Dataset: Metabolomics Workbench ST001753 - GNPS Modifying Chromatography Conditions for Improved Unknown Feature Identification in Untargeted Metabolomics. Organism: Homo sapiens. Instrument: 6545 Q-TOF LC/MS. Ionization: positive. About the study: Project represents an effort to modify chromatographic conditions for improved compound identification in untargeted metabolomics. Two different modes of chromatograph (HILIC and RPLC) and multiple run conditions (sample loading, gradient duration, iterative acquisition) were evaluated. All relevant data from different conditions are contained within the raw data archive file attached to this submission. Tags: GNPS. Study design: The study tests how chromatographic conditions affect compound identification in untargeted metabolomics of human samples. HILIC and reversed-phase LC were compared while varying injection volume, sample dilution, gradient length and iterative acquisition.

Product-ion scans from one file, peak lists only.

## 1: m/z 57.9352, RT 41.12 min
42.0348 = 0.25; 43.0421 = 0.21; 44.0494 = 0.02; 56.0484 = 0.01; 57.9350 = 1.00

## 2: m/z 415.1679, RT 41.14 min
43.0188 = 0.35; 45.0323 = 0.27; 142.9397 = 1.00; 164.0783 = 0.24; 175.0331 = 0.30;
177.0571 = 0.30; 217.0260 = 0.25; 239.1613 = 0.91; 263.1082 = 0.28; 277.0725 = 0.30;
300.1403 = 0.74; 301.1519 = 0.60; 327.1295 = 0.44; 330.0324 = 0.24; 337.1251 = 0.48;
374.7812 = 0.29; 397.1538 = 0.93; 398.1321 = 0.58

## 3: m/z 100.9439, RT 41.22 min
44.0503 = 0.10; 55.0547 = 0.06; 55.9348 = 0.25; 72.9373 = 1.00

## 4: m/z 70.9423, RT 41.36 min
41.0403 = 0.18; 43.0557 = 0.38; 43.0832 = 0.02; 43.4546 = 0.65; 43.4825 = 0.03;
53.9394 = 0.35; 55.9364 = 0.12; 68.9643 = 0.32; 70.9418 = 1.00

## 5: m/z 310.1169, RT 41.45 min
44.0500 = 0.09; 67.0543 = 0.03; 81.0704 = 0.04; 98.9769 = 0.04; 103.0546 = 0.32;
107.0841 = 0.04; 113.9624 = 0.03; 117.0661 = 0.03; 119.0490 = 0.90; 120.0427 = 0.12;
141.0160 = 0.06; 166.0689 = 0.04; 166.1216 = 0.04; 173.1294 = 0.04; 222.0884 = 0.17;
250.0182 = 0.03; 250.0841 = 0.44; 292.0952 = 1.00

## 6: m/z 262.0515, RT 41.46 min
56.9424 = 0.14; 57.0699 = 0.49; 105.0668 = 0.14; 120.9717 = 0.18; 122.9871 = 0.30;
134.9895 = 0.95; 139.0402 = 0.15; 146.9897 = 1.00; 149.0039 = 0.27; 161.0026 = 0.64;
161.9723 = 0.16; 172.0310 = 0.37; 174.8739 = 0.29; 175.0169 = 0.17; 179.0138 = 0.35;
203.0100 = 0.34; 212.1132 = 0.17; 234.8214 = 0.21

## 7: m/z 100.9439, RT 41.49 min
44.0503 = 0.10; 55.0545 = 0.09; 55.9346 = 0.17; 72.9371 = 1.00

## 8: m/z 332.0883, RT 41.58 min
93.0684 = 0.22; 97.0094 = 0.29; 136.0821 = 0.21; 141.0725 = 0.21; 143.0840 = 0.24;
161.1298 = 0.21; 210.1853 = 0.56; 211.1886 = 1.00; 235.1879 = 0.33; 252.1478 = 0.50;
254.1945 = 0.20; 268.1740 = 0.22; 269.1766 = 0.99; 271.2068 = 0.22; 272.2071 = 0.25;
286.1864 = 0.24; 287.1844 = 0.40; 315.1803 = 0.43

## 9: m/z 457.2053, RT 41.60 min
43.0174 = 0.06; 81.0683 = 0.06; 107.0836 = 0.06; 123.0424 = 0.05; 164.0760 = 0.03;
193.0813 = 0.05; 196.1085 = 0.04; 199.0217 = 0.04; 235.1250 = 0.04; 278.0800 = 0.03;
281.1699 = 1.00; 282.1708 = 0.08; 295.1492 = 0.05; 323.1790 = 0.03; 353.0683 = 0.05;
359.1661 = 0.05; 367.1993 = 0.05; 457.2011 = 0.17

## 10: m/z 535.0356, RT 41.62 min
97.0635 = 0.07; 112.0732 = 0.05; 147.0653 = 0.05; 187.1453 = 0.07; 188.0726 = 1.00;
193.9127 = 0.06; 251.1192 = 0.06; 293.9566 = 0.17; 301.9774 = 0.10; 302.9862 = 0.33;
347.9705 = 0.18; 348.9756 = 0.36; 349.9773 = 0.08; 359.2081 = 0.09; 375.1147 = 0.05;
442.9917 = 0.05; 503.1404 = 0.05; 535.0342 = 0.61

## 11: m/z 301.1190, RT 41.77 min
95.0847 = 0.13; 107.0833 = 0.09; 147.1186 = 0.12; 164.8707 = 0.18; 167.8869 = 0.14;
170.0915 = 0.16; 184.1091 = 0.10; 196.8989 = 0.17; 203.1069 = 0.18; 212.0986 = 0.14;
213.1048 = 0.09; 227.1151 = 0.50; 238.0752 = 0.16; 240.0874 = 0.21; 241.0924 = 0.27;
241.1242 = 0.09; 255.1101 = 1.00; 258.1209 = 0.09

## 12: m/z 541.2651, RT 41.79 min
70.0662 = 0.67; 86.0943 = 0.47; 87.0985 = 0.24; 110.0690 = 0.53; 116.0656 = 0.26;
141.0196 = 0.54; 213.0856 = 0.40; 255.0571 = 0.29; 273.0614 = 0.30; 303.1194 = 0.29;
329.2090 = 0.80; 347.1468 = 0.33; 347.2175 = 1.00; 354.0704 = 0.25; 373.1999 = 0.34;
439.2334 = 0.25; 523.1886 = 0.24; 523.8134 = 0.23
